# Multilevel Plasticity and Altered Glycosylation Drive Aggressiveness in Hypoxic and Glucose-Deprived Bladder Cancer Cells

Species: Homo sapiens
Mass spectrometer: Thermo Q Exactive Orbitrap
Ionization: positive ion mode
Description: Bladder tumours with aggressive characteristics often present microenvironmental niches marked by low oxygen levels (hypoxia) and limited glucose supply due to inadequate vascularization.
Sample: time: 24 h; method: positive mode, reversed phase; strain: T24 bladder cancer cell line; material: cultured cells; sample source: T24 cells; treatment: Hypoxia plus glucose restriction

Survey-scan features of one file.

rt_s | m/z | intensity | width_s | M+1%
378 | 115.9578 | 7.4e4 | 186 | -
378 | 125.9911 | 6.4e4 | 32 | -
378 | 332.9992 | 6.0e4 | 5 | -
379 | 154.9849 | 9.1e4 | 54 | -
379 | 255.1953 | 8.4e4 | 8 | -
379 | 498.4598 | 7.7e4 | 41 | -
379 | 446.3263 | 7.6e4 | 8 | -
379 | 136.0043 | 7.5e4 | 12 | -
379 | 302.9138 | 6.8e4 | 65 | -
379 | 514.4830 | 6.2e4 | 18 | -
379 | 183.0511 | 5.7e4 | 18 | -
379 | 103.9560 | 5.3e4 | 10 | -
380 | 171.0056 | 1.6e5 | 283 | -
380 | 113.9965 | 9.3e4 | 67 | -
380 | 249.1849 | 7.7e4 | 26 | -
380 | 160.9869 | 5.4e4 | 17 | -
382 | 95.0444 | 2.9e5 | 318 | -
382 | 239.9665 | 2.3e5 | 184 | -
382 | 214.9175 | 2.1e5 | 66 | -
382 | 90.0090 | 2.1e5 | 45 | -
382 | 329.9328 | 9.0e4 | 66 | -
382 | 101.9847 | 8.5e4 | 175 | -
382 | 138.0912 | 5.9e4 | 33 | -
382 | 221.1900 | 5.6e4 | 17 | -
382 | 89.0604 | 5.5e4 | 42 | -
382 | 216.1747 | 4.2e4 | 14 | -
383 | 168.9804 | 8.4e4 | 262 | -
383 | 288.9065 | 5.5e4 | 12 | -
386 | 155.0417 | 9.7e4 | 54 | -
386 | 126.0055 | 9.3e4 | 153 | -
386 | 387.1928 | 8.3e4 | 6 | -
386 | 113.9703 | 7.9e4 | 24 | -
386 | 342.1909 | 7.3e4 | 6 | -
386 | 151.0754 | 6.7e4 | 158 | -
386 | 167.0703 | 5.6e4 | 18 | -
387 | 301.1045 | 1.1e5 | 6 | -
387 | 279.1230 | 7.2e4 | 5 | -
388 | 96.9724 | 1.8e5 | 338 | -
388 | 223.1692 | 1.1e5 | 102 | -
388 | 416.8495 | 6.3e4 | 23 | -
388 | 102.0619 | 6.3e4 | 138 | -
389 | 94.5460 | 2.4e5 | 226 | -
389 | 149.9529 | 5.6e4 | 9 | -
389 | 154.1227 | 4.6e4 | 12 | -
391 | 153.0328 | 2.8e5 | 362 | -
391 | 195.1380 | 1.1e5 | 47 | -
391 | 86.0607 | 6.0e4 | 28 | -
391 | 164.1151 | 5.0e4 | 9 | -
392 | 186.1854 | 7.6e4 | 14 | -
392 | 168.1244 | 6.2e4 | 13 | -
392 | 130.0435 | 4.6e4 | 9 | -
393 | 171.9594 | 1.0e5 | 183 | -
393 | 177.0912 | 7.0e4 | 15 | -
393 | 162.9737 | 4.4e4 | 13 | -
395 | 92.5229 | 1.5e5 | 333 | -
395 | 315.1200 | 7.1e4 | 6 | -
396 | 386.3263 | 2.1e5 | 9 | -
396 | 235.0688 | 2.0e5 | 9 | -
396 | 255.5819 | 1.4e5 | 6 | -
396 | 206.1903 | 1.1e5 | 10 | -
396 | 210.5480 | 1.0e5 | 8 | -
396 | 256.2269 | 8.1e4 | 12 | -
396 | 170.1176 | 5.8e4 | 14 | -
397 | 263.1602 | 2.3e5 | 9 | -
397 | 254.0837 | 1.8e5 | 8 | -
397 | 293.1147 | 1.3e5 | 6 | -
397 | 418.3887 | 1.3e5 | 8 | -
397 | 499.1636 | 1.1e5 | 8 | -
397 | 136.0051 | 1.1e5 | 27 | -
397 | 425.0676 | 1.0e5 | 6 | -
397 | 306.2425 | 8.5e4 | 13 | -
397 | 227.0827 | 8.5e4 | 6 | -
397 | 167.1431 | 7.0e4 | 122 | -
397 | 102.0378 | 6.3e4 | 112 | -
397 | 256.1217 | 6.2e4 | 5 | -
398 | 384.0413 | 1.9e5 | 9 | -
398 | 286.3102 | 1.7e5 | 10 | -
398 | 368.0696 | 1.0e5 | 9 | -
398 | 421.2185 | 8.3e4 | 5 | -
398 | 446.2536 | 7.9e4 | 5 | -
400 | 115.9643 | 2.0e5 | 39 | -
400 | 263.2216 | 9.1e4 | 6 | -
400 | 183.0808 | 6.5e4 | 6 | -
400 | 383.0446 | 5.9e4 | 6 | -
400 | 447.3465 | 5.8e4 | 45 | -
400 | 125.9910 | 5.7e4 | 10 | -
400 | 149.0295 | 5.1e4 | 10 | -
401 | 143.1260 | 8.9e4 | 199 | -
401 | 472.3421 | 6.3e4 | 6 | -
401 | 169.0089 | 5.2e4 | 14 | -
402 | 135.9806 | 1.5e5 | 30 | -
402 | 136.0387 | 8.7e4 | 27 | -
402 | 247.9431 | 5.8e4 | 15 | -
404 | 137.0001 | 4.6e4 | 8 | -
405 | 326.9211 | 6.7e4 | 64 | -
406 | 110.0235 | 2.3e5 | 275 | -
406 | 198.1853 | 1.3e5 | 9 | -
406 | 111.5412 | 9.9e4 | 196 | -
406 | 103.0323 | 8.5e4 | 149 | -
406 | 340.3211 | 7.3e4 | 6 | -
